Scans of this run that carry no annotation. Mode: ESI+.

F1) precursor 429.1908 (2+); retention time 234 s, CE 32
110.0713	10000
86.0965	5801
84.0445	5635
201.1237	4592
129.1022	3257
84.0807	2822
101.0710	2710
132.1022	2352
88.0389	1753
155.0941	1470
129.0670	1423
243.1362	1296
111.0760	1237
290.1288	1215

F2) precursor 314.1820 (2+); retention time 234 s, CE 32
305.1769	10000
248.6352	5171
314.1823	4646
305.6779	2908
86.0965	1874
166.0965	1376
249.1360	1243
70.0654	1084
257.6404	1036
225.6318	761
322.1500	759
275.6522	734
300.0647	728
249.6607	692

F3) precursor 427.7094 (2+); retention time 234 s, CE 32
84.0445	10000
110.0715	7861
101.0711	5728
86.0965	5679
132.1021	5347
266.1251	4148
289.1273	4133
243.1353	3953
155.0930	3091
467.2024	3069
197.1290	2893
595.2546	2891
129.0660	2625
242.1483	2261

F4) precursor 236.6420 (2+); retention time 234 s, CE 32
129.1024	10000
84.0445	7124
56.0498	4717
240.1344	3557
84.0809	3147
86.0965	1945
371.2295	1165
222.1240	958
260.1967	929
258.1448	780
185.0921	640
58.0655	599
74.0602	586
130.1058	454

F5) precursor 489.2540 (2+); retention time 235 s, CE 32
489.2549	10000
129.1024	5405
432.7123	2629
260.1969	2411
84.0809	1578
203.1034	911
433.2146	748
102.0550	662
74.0603	645
147.0763	626
240.1373	556
231.0971	539
70.0653	465
129.0666	461

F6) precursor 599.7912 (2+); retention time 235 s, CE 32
110.0715	10000
477.7314	8564
599.7923	8540
478.2321	3354
387.1941	1917
120.0810	1816
319.1412	1493
195.0867	1193
590.7847	1078
129.1024	1024
396.1996	1020
526.2570	931
235.1186	878
373.1967	865

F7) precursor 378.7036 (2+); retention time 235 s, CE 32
378.7038	10000
369.6986	8530
313.1571	4053
84.0444	3240
166.0977	3142
370.1992	2969
129.1023	2617
147.1136	2505
86.0966	2404
110.0718	1855
322.1630	1831
102.0549	1820
148.1166	1660
313.6555	1622

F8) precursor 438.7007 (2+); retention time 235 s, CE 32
110.0715	10000
438.7010	7690
70.0653	1597
155.0928	1509
611.2742	1462
382.1588	1151
739.3312	975
498.1956	928
129.1028	807
421.1798	790
249.0977	737
266.1242	719
84.0810	656
373.1511	570

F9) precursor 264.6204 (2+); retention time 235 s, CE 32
242.6078	10000
243.1095	1984
86.0965	1713
234.0952	1569
226.0024	1190
84.0811	1125
233.6024	837
260.1966	793
251.6124	589
214.0964	533
177.0610	402
244.0116	394
132.1021	352
298.1441	332

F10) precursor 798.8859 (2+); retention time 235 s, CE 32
798.8859	10000
691.8207	9653
692.3176	5903
187.1443	5723
683.3089	1599
129.1023	1598
110.0717	1471
692.8101	1434
625.7952	1209
590.2707	1106
1382.6295	1079
790.3787	1035
216.0984	941
732.8630	809

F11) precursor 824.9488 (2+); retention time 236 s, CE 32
824.9373	10000
201.1234	1148
756.4229	835
985.5599	801
129.1025	773
343.1595	734
414.1988	718
857.4578	549
229.1189	544
756.9090	522
1122.6230	513
266.1612	445
816.4489	369
156.0770	347

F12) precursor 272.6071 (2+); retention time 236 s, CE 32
86.0965	10000
250.5935	9829
312.0637	5684
241.5880	4702
84.0811	3906
132.1021	2778
351.0740	2747
294.0538	2603
284.0710	2283
258.9023	1936
218.5847	1857
266.0616	1774
242.0862	1689
251.0938	1675

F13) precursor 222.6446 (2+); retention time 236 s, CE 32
120.0810	10000
225.0431	9990
207.0325	2866
209.0113	804
227.0217	691

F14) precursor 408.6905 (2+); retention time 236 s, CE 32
129.1024	10000
110.0721	6631
84.0809	4907
408.6895	4116
86.0965	2805
243.0984	2791
271.0919	2791
328.1162	2703
70.0653	2610
84.0445	2280
88.0393	2185
201.1244	1967
183.1125	1749
240.1333	1656

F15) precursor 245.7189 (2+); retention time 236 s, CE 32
129.1025	10000
74.0602	5879
84.0446	4517
240.1346	3628
56.0500	3374
84.0806	2820
371.2290	1846
86.0965	1772
260.1961	859
222.1242	707
389.2376	683
236.6425	621
203.1002	580
58.0650	536

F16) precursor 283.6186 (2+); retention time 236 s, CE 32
301.0603	10000
245.5922	6033
267.6055	5619
244.6015	4733
193.0721	4730
213.5841	4626
268.9764	3885
286.0093	3693
151.0802	3224
222.5910	3193
150.0782	3126
221.6010	2796
266.1148	2789
84.0810	2759

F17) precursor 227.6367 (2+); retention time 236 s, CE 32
116.0707	10000
84.0445	4407
183.9122	2761
70.0652	1945
181.0972	1722
129.1024	1566
56.0498	1476
209.0911	1014
86.0966	918
201.9224	868
84.0809	782
213.9208	658
203.9380	641
240.1333	612

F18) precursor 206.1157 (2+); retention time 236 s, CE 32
191.9718	10000
177.9561	9375
145.9667	7202
206.1195	4871
127.9559	4531
159.9455	4106
163.9775	3245
116.0526	1998
86.0964	1901
102.9484	1494
141.9347	1476
144.9591	1462
173.9618	1223
83.9293	974

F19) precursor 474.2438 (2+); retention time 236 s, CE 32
110.0714	10000
129.1023	3938
158.0924	2927
84.0808	2487
468.5895	2031
86.0963	1780
186.0882	1671
88.0395	1602
561.8115	1586
618.3545	1442
141.0657	1420
156.0768	1417
468.9222	1305
527.2689	1075

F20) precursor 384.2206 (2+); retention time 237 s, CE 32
110.0717	10000
86.0967	4929
84.0807	2881
156.0783	2196
70.2775	1470
308.7463	1458
345.4799	1412
142.6872	1255

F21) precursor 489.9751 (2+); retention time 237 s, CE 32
129.1024	10000
260.1968	5042
84.0809	2666
203.1029	1629
240.1332	982
231.0977	746
243.1711	719
110.0714	673
140.0703	614
147.1127	603
359.1898	599
377.2022	423
472.2807	396
168.0656	350

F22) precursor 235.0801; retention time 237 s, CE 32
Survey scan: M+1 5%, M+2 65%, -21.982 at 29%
235.0800	10000
202.8986	172
220.9111	147
84.0437	143
220.9813	113
190.9691	109
98.9528	107
66.9822	103

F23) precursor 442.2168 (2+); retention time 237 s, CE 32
442.2159	10000
335.1693	6328
110.0714	5542
72.0809	4883
156.0770	4016
84.0807	1381
335.6718	1331
129.1020	1278
450.7305	920
187.1083	894
239.1499	664
514.2575	627
486.2636	577
312.1628	553

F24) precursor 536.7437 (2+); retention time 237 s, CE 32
536.7446	10000
110.0714	6606
421.7173	2086
527.7399	1484
705.3707	1243
590.3412	1154
253.0930	1065
528.2381	979
472.6926	938
422.2223	851
462.2450	815
577.2739	789
483.1491	660
479.2333	655

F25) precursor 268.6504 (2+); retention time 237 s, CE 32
86.0965	10000
268.6504	9840
156.0269	8938
189.1059	6540
232.0969	6209
110.0714	5358
186.0913	3788
203.1032	3147
204.1022	3065
405.2000	3002
132.1021	2149
250.1079	1766
222.1133	1502
154.0849	1288

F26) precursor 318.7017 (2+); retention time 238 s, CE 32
318.7019	10000
84.0808	3779
287.1864	2854
110.0715	1714
296.1928	1356
352.2481	1202
264.1841	988
273.1891	945
156.0773	826
265.1919	815
287.6871	735
130.0864	717
295.6984	716
309.6976	713

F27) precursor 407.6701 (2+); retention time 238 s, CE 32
70.0651	10000
116.0706	6035
60.0445	5059
110.0712	4834
84.0806	3665
72.0807	3320
84.0440	3176
88.0395	3174
355.6458	3083
145.0609	2695
102.0548	2600
157.0604	2296
129.1030	2018
117.0672	2012

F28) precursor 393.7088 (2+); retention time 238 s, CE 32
110.0719	10000
70.0654	9067
84.0443	6797
129.1030	5391
187.1442	4717
384.7012	4590
393.7032	4197
84.0811	3564
335.6666	3311
101.0715	2820
156.0773	2769
86.0964	2673
142.6029	2268
56.0497	2001

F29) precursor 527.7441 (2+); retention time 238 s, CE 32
527.7448	10000
110.0713	8257
471.2024	7373
86.0965	5459
471.7037	3281
243.1075	1829
84.0446	1744
844.3477	1677
157.0980	1302
941.3882	1169
101.0711	1157
216.0977	1111
225.0989	1025
183.1498	1010

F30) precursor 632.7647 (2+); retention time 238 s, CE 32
632.7653	10000
226.0450	633
1242.5431	380
1011.4956	285
110.0708	268
1243.5476	211
363.1033	201
376.1749	178
791.3925	163
676.2720	159
874.4299	143
606.2913	139
624.2551	130
271.0797	129

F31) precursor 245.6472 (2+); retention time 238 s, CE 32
129.1028	10000
74.0601	7139
84.0446	5728
240.1360	5425
56.0499	2974
84.0809	2891
389.2408	1958
86.0966	1882
371.2326	1669
260.1960	1405
258.1443	1143
222.1220	1131
440.0447	872
166.0741	823

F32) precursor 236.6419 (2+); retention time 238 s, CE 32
223.0637	10000
129.1023	4657
207.0699	4318
84.0444	3865
222.9767	2563
56.0497	2348
240.1356	2164
204.9649	1626
206.9789	1579
73.0469	1576
188.9710	1309
192.9640	1308
84.0806	1197
218.9794	1178

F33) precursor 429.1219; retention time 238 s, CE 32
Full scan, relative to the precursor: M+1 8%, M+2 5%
429.1219	10000
411.1119	538
393.0987	226
235.0596	106
217.0502	64

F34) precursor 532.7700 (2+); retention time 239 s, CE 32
532.7711	10000
187.1443	7080
461.5489	5361
691.8181	3394
461.8795	2281
476.2288	1957
692.3201	1932
110.0716	1442
101.0709	1437
215.1387	1247
86.0966	1062
129.1022	1003
476.7350	875
84.0444	824

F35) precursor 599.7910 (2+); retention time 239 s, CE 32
110.0715	10000
477.7316	6201
599.7921	5884
478.2356	2417
790.8507	1570
848.3680	1564
129.1024	1342
215.1038	1283
755.3349	1108
120.0806	1093
84.0444	989
319.1385	981
387.1924	981
84.0805	941

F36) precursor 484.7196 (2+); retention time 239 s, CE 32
403.1895	10000
136.0759	9814
70.0653	9131
110.0719	8613
484.7253	7681
708.3074	4507
72.0809	3208
129.1027	3003
84.0811	2598
86.0964	2576
72.9342	1608
84.0453	1528
131.0536	1503
297.4611	1433

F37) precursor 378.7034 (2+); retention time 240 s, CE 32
378.7047	10000
369.6986	4744
322.1600	3042
247.1048	2769
84.0446	2278
370.1952	2012
110.0710	1870
70.0650	1537
86.0962	1498
313.1559	1479
166.0983	1333
114.0655	1144
313.6617	1124
129.1023	1064

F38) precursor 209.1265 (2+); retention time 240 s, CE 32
154.6076	10000
177.6106	7887
84.0445	7394
266.1611	6592
240.1455	6295
70.0653	4758
288.2028	4666
69.0700	4087
181.0978	3705
86.0963	3519
130.0498	2428
133.5842	2282
200.6133	1967
112.0864	1695

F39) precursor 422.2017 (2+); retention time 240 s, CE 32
86.0965	10000
422.2045	3425
116.0708	2294
70.0654	2170
129.1030	1515
110.0722	1405
203.1041	1382
730.3152	1334
84.0811	1235
615.2753	1115
74.0598	860
120.0809	753
612.3019	727
229.1173	656

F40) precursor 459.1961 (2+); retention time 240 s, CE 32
72.0808	10000
129.1023	7183
229.0825	5020
185.0919	4814
84.0446	3521
84.0810	3127
102.0549	2922
262.1397	2585
101.0710	2435
110.0713	2369
136.0747	2203
661.3182	2173
213.0861	2091
240.1337	1991

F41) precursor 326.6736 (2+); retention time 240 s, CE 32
74.0601	10000
317.6693	7466
84.0443	7397
129.1022	7114
86.0963	4597
84.0806	4355
308.6617	4326
203.1017	4106
241.1544	3457
96.0447	3201
257.6463	3103
231.0964	2910
151.0375	2898
490.2883	2822

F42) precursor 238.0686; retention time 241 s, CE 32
192.1019	10000
224.0639	6128
146.0964	3941
208.0720	1290
141.0142	830
73.0466	775
107.0512	584
193.9619	580
223.9762	576
132.0797	491
165.0637	467
119.0710	447
226.0817	418
223.0601	402

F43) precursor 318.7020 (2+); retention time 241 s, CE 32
86.0965	10000
205.0808	9911
115.0753	3784
229.1334	2607
87.1001	2357
85.0284	2281
159.0769	1854
241.1061	1540
157.0861	1396
69.0702	1372
97.0647	1144
110.0712	1087
60.0812	1025
71.0495	1016

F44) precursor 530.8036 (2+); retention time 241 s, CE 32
129.1024	10000
530.8040	6548
84.0808	3042
186.1239	1823
490.2623	1234
589.3309	1212
203.1027	1137
415.7581	1085
472.2758	1027
234.1088	967
147.0765	884
419.2245	798
702.4133	732
231.0978	674

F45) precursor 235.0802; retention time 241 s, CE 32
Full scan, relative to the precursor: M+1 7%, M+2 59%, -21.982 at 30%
235.0798	10000
148.0806	133
84.7044	117

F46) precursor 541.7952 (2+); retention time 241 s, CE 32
541.7946	10000
129.1024	3054
724.4002	1271
84.0808	1249
611.3130	1042
203.1027	1033
852.4907	696
426.7493	646
140.0706	518
512.2443	473
491.2878	415
147.0765	397
231.0979	361
130.0500	344

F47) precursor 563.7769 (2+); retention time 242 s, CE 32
563.7768	10000
548.7715	743
541.7635	676
191.0405	671
542.2639	322
448.7316	320
549.2715	313
554.7712	279
526.7581	268
1104.5635	233
1074.5420	147
555.2746	140
513.2615	136
508.3213	134

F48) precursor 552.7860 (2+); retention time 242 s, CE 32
552.7853	10000
1082.5837	559
544.2715	531
530.7708	396
488.7553	324
129.1020	285
1083.5758	283
543.7645	239
129.0664	233
852.4893	223
954.5251	222
544.7731	219
234.1087	196
147.0767	187

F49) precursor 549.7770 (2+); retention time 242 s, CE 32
549.7772	10000
541.2667	1155
527.7637	994
411.2144	754
318.1797	714
485.7490	688
433.2273	673
540.7747	552
84.0808	506
129.1023	499
262.6468	497
541.7653	429
254.1337	412
434.7316	411

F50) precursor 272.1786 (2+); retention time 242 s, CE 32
74.0601	10000
129.1023	8774
84.0444	6533
86.0965	5586
72.0808	4915
84.0808	3396
56.0498	2896
203.1024	2834
313.2605	2800
138.1278	2534
240.1336	2451
442.3023	2197
272.1796	2097
295.1651	1993

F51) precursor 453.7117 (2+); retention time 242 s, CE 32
147.0766	10000
130.0500	6709
84.0445	3250
129.0660	1836
240.0966	1799
101.0711	1548
102.0549	1475
218.1139	1168
224.1763	1143
207.1488	1052
72.0807	936
129.1012	807
392.1512	795
362.1653	763

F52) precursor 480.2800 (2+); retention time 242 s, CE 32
129.1024	10000
480.2803	3416
240.1344	2935
84.0809	2366
186.1240	1908
490.2625	1791
471.2755	1752
589.3317	1310
371.2286	1130
702.4151	1045
419.2247	955
471.7780	856
353.2180	824
258.1452	797

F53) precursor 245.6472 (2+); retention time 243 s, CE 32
129.1023	10000
74.0601	5005
84.0444	4067
240.1337	3669
84.0807	2681
56.0497	2094
183.9117	1835
186.1248	1760
419.2242	1614
86.0961	1608
234.1099	1498
371.2272	1378
389.2386	1322
260.1969	920

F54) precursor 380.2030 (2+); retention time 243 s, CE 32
72.0808	10000
129.1021	9053
88.0393	7422
87.0553	4102
172.0716	3831
84.0810	3645
226.1176	3557
209.0939	3020
240.1368	2913
239.1510	2690
472.2445	2053
361.2097	2002
271.1393	1913
118.0863	1906

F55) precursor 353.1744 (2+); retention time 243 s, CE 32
129.1023	10000
86.0966	5962
84.0809	4167
72.0809	2881
88.0395	2583
272.1790	2014
132.1022	1913
84.0444	1868
74.0601	1700
186.1240	1467
175.0720	1412
490.2625	1281
419.2216	1144
130.0496	830

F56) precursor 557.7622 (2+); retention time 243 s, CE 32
129.1025	10000
557.7592	9440
535.7502	7957
110.0714	7697
535.2474	5797
84.0809	5584
526.7443	4925
201.1237	4361
551.2449	4192
548.7592	3726
536.2469	3387
526.2366	3028
84.0443	3022
527.2447	2819

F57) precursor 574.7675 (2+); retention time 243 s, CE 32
574.7672	10000
552.7566	1677
110.0709	1604
191.0407	941
537.7556	933
559.7534	863
129.1032	760
500.2329	697
553.2571	693
84.0809	625
84.0447	556
156.0774	499
571.2795	484
101.0710	352

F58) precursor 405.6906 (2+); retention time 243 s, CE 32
405.6933	10000
110.0715	8799
86.0966	5176
164.0819	4976
156.0770	4424
335.1683	3689
383.7141	3242
129.1016	3220
84.0807	2781
87.0560	1594
136.0750	1353
72.0809	1299
147.0554	1198
213.1235	1187

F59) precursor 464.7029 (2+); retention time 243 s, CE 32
84.0808	10000
129.1023	7974
156.0768	5150
110.0714	4813
84.0445	1205
455.2680	1136
455.7622	1127
267.1070	952
249.0995	782
456.2629	643
216.1360	627
200.1397	526
671.3037	497
147.0768	484

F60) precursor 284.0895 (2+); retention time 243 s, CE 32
261.5794	10000
286.0101	7329
302.0602	4473
110.0711	3921
129.1017	3535
267.1086	3306
249.1008	3101
84.0445	2791
84.0805	2269
275.5775	2145
421.1068	1903
252.5728	1700
156.0771	1627
266.1210	1576

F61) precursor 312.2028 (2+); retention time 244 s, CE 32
299.0615	10000
74.0602	6865
156.0768	3701
110.0712	3464
302.6630	3289
84.0442	3286
312.2075	3279
203.1034	2822
467.2535	2808
338.2090	2581
86.0967	2242
281.0517	2188
293.6583	2180
84.0810	1993

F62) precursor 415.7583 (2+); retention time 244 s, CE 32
129.1022	10000
84.0808	7368
415.7549	5840
110.0713	3457
86.0965	2515
201.1225	2131
186.1239	1957
490.2633	971
257.1616	879
70.0650	819
156.0767	800
197.1651	789
589.3251	788
72.0807	621

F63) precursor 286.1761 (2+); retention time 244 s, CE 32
74.0607	10000
84.0810	9106
129.1027	8931
86.0963	7856
72.0809	7217
84.0448	5444
288.0089	4934
70.0657	4583
195.5086	4341

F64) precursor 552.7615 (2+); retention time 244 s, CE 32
817.9270	10000
749.3945	8424
818.4293	7190
110.0714	7055
201.1240	4500
749.8821	4436
84.0808	2593
507.2547	2446
691.8832	2240
129.1024	2190
156.0774	2169
760.4032	1944
507.5947	1761
86.0962	1592

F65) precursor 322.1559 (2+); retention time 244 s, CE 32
110.0716	10000
304.1768	4211
86.0962	2073
129.1030	1549
84.0809	1492
85.0281	979
95.0610	941
302.7921	785
84.0441	772
122.0718	741
336.6246	672
156.0781	634
157.1372	551
72.0813	521

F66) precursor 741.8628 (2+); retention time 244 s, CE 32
634.7974	10000
741.8667	5283
187.1442	4233
635.2974	3831
1268.5878	1213
110.0715	1119
129.1023	974
215.1392	731
218.1501	648
590.2725	633
157.0976	586
570.2939	511
216.0980	490
1269.5775	463

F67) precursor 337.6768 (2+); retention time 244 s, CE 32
84.0445	10000
86.0965	7178
297.1553	4065
288.1503	3645
397.1833	2517
525.2425	2368
102.0549	1791
132.1025	1786
110.0714	1770
414.2073	1709
70.0652	1630
112.0870	1447
399.2346	1389
297.6550	1343

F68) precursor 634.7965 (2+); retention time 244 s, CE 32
634.7974	10000
110.0714	1588
129.1022	1279
590.2737	820
626.2886	765
157.0973	735
218.1500	665
101.0709	660
625.7924	596
216.0974	492
590.7732	450
185.0914	433
570.2970	388
105.0660	374

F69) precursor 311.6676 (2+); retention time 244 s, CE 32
74.0601	10000
84.0444	6733
302.6619	5542
338.2071	4612
129.1024	4343
84.0809	4314
467.2522	4092
203.1029	3835
293.6584	3306
86.0967	3247
56.0498	2686
336.1545	2129
231.0965	1792
319.1292	1746

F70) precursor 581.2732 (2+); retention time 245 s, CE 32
234.1087	10000
147.0766	7812
110.0712	5728
129.1022	5693
130.0501	5273
159.0762	4529
141.0661	3440
187.0713	3113
84.0809	2876
217.0820	2869
84.0448	2634
928.4266	2383
102.0546	2168
251.1505	2136

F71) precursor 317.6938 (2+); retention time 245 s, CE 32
241.1072	10000
85.0285	7718
115.0754	7317
317.6946	4652
97.0649	2432
60.0810	2198
69.0701	1951
145.0494	1940
139.0751	1812
84.0807	1697
286.1785	1500
157.0862	1487
93.0701	1355
144.1019	1233

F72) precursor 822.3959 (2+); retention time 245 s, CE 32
800.8893	10000
813.8965	8058
778.3924	4811
156.0770	4457
129.1025	4407
801.3845	4362
814.3911	4058
822.4064	3799
800.3989	3403
718.2617	3377
778.8864	2934
791.8906	2803
763.3884	2313
792.3898	2075

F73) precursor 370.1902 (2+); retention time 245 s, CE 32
86.0965	10000
110.0715	7412
129.1024	3374
156.0770	3086
84.0808	2301
454.9270	1486
455.2585	1178
158.0924	1154
416.9089	1027
449.2515	957
88.0393	928
449.5811	818
417.2430	772
87.0555	710

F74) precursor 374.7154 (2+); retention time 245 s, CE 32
110.0714	10000
156.0782	4897
84.0804	4133
129.1025	3984
86.0964	2937
367.9588	1495
368.2119	1414
84.0443	1123
335.6912	1077
339.6924	773
462.0473	682
58.1910	665
249.0955	665
59.3860	643

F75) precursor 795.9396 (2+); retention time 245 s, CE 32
795.9456	10000
110.0714	2617
156.0769	1923
129.1023	1249
201.1234	1109
343.1608	754
414.1982	713
229.1181	539
267.1080	475
266.1720	368
249.0973	359
787.4302	317
727.4118	310
718.4091	289

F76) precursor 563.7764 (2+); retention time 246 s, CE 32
110.0716	10000
201.1234	7183
796.9407	6743
126.0552	5327
156.0770	4861
138.0547	4050
274.0920	4001
144.0656	3921
186.0766	3879
129.1023	3784
796.4447	3723
531.6285	3125
599.3223	3018
204.0869	2935

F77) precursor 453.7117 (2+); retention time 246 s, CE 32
72.0809	10000
110.0714	6089
159.0768	3074
136.0751	2634
84.0444	1830
88.0394	1511
73.0843	1359
570.5835	1259
84.0810	1161
111.0744	982
762.3424	935
129.1025	908
253.0916	881
532.2449	858

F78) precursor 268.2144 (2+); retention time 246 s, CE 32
268.2146	10000
259.7014	9824
112.1122	3604
260.2033	3074
250.6958	2727
407.2906	2583
84.0808	2539
58.0654	2380
213.1613	1573
478.3635	788
222.1668	781
251.1976	745
389.2781	715
259.2106	652

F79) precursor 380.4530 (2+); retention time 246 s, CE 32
110.0715	10000
70.0652	9219
187.1444	8462
84.0806	7598
129.1026	7178
86.0966	5630
436.1877	3696
156.0771	2642
101.0711	2083
74.0602	1754
376.4232	1603
372.7207	1570
369.9196	1453
143.1184	1378

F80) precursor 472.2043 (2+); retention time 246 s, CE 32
110.0714	10000
129.1023	5674
454.2791	5220
84.0810	4456
357.6695	2544
577.2733	2434
463.6865	2273
462.2495	2191
70.0656	1931
86.0966	1759
175.1184	1549
205.0976	1442
253.0926	1223
420.1712	1167

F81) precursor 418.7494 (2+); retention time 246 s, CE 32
110.0715	10000
201.1247	4753
86.0966	4512
129.1024	4084
84.0809	2820
156.0776	1936
88.0402	1677
70.0656	1647
111.0748	1152
141.1024	1010
84.0447	928
101.0719	876
157.1351	811
186.1257	793

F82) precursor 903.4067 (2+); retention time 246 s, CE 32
903.4028	10000
796.3600	1049
703.3296	751
645.8135	742
796.8604	685
894.8921	633
253.0920	629
894.3943	568
703.8271	428
646.3139	410
215.1029	399
1038.5424	386
1153.5763	354
895.3890	278

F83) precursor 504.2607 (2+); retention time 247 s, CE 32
110.0714	10000
201.1235	7671
126.0547	3870
129.1025	3538
144.0656	3235
186.0767	3064
138.0549	3005
86.0964	2947
710.8963	2778
550.3094	2646
84.0809	2595
84.0446	2384
550.6320	2178
711.3899	2063

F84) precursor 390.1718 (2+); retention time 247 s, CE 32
110.0714	10000
84.0808	4399
129.1024	4241
156.0766	3379
211.1081	3003
86.0961	2351
193.0977	2079
385.7121	968
385.4577	880
449.2495	835
166.0877	833
416.9107	773
308.1226	745
449.5877	665

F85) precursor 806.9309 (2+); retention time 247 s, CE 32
806.9202	10000
156.0764	1091
201.1242	594
738.4028	572
343.1617	346
738.8909	326
729.3948	315
949.5018	288
797.9234	260
414.1992	246
249.0970	225
229.1188	224
129.1025	215
1329.6930	211

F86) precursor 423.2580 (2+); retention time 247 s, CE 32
423.2584	10000
129.1022	6904
70.0652	5000
84.0808	4668
203.1022	2559
275.1715	1658
110.0712	1628
204.1344	1620
130.0865	1204
231.0975	1115
84.0443	1112
615.4139	1111
147.1125	1103
487.3209	1064

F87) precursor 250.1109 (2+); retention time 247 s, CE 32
110.0716	10000
86.0966	9043
88.0394	8701
253.0928	4153
308.0986	4133
69.0700	3716
269.1598	2496
332.0969	2378
422.1648	2224
384.1867	2068
333.0833	2051
197.0974	2050
287.0751	1693
200.5846	1682

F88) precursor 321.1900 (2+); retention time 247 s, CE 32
129.1024	10000
402.2460	6185
85.0285	4680
84.0809	3955
289.1614	3605
264.6483	2330
145.0490	1911
99.0808	1804
86.0317	1742
81.0699	1568
84.0447	1256
240.1343	1169
100.0834	1140
146.0534	1032

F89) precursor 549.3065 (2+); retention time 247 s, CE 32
549.3071	10000
129.1024	3577
110.0714	2781
84.0809	2040
201.1234	1207
156.0770	1104
534.2606	1097
203.1024	904
187.1450	882
86.0963	848
534.5921	753
542.9366	642
529.3071	574
534.9312	450

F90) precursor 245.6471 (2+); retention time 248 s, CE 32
183.9123	10000
129.1024	7617
74.0599	4619
84.0443	4534
84.0809	4482
113.0346	4177
217.9539	3838
240.1337	3611
213.9609	3235
199.9443	2603
201.9216	2411
56.0497	2126
231.9713	2035
182.0811	1781

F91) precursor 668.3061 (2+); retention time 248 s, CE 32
668.2993	10000
110.0716	7090
216.0975	6636
159.0759	5786
129.1019	5386
193.0817	4722
928.4053	4583
302.7786	4373
141.0645	3899
659.2865	3315
1164.8707	3223
1143.5847	3110
187.1082	2976
242.5396	2971

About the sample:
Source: Homo sapiens
Acquired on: Thermo Q Exactive HF-X Orbitrap
Run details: clinical group: normal semen quality; material: seminal plasma; birth outcome: Not-live birth; chromatography: Reversed phase; Acquity UPLC HSS T3 C18 (100 x 2.1mm, 1.8um); seminal quality: NSQ
Study: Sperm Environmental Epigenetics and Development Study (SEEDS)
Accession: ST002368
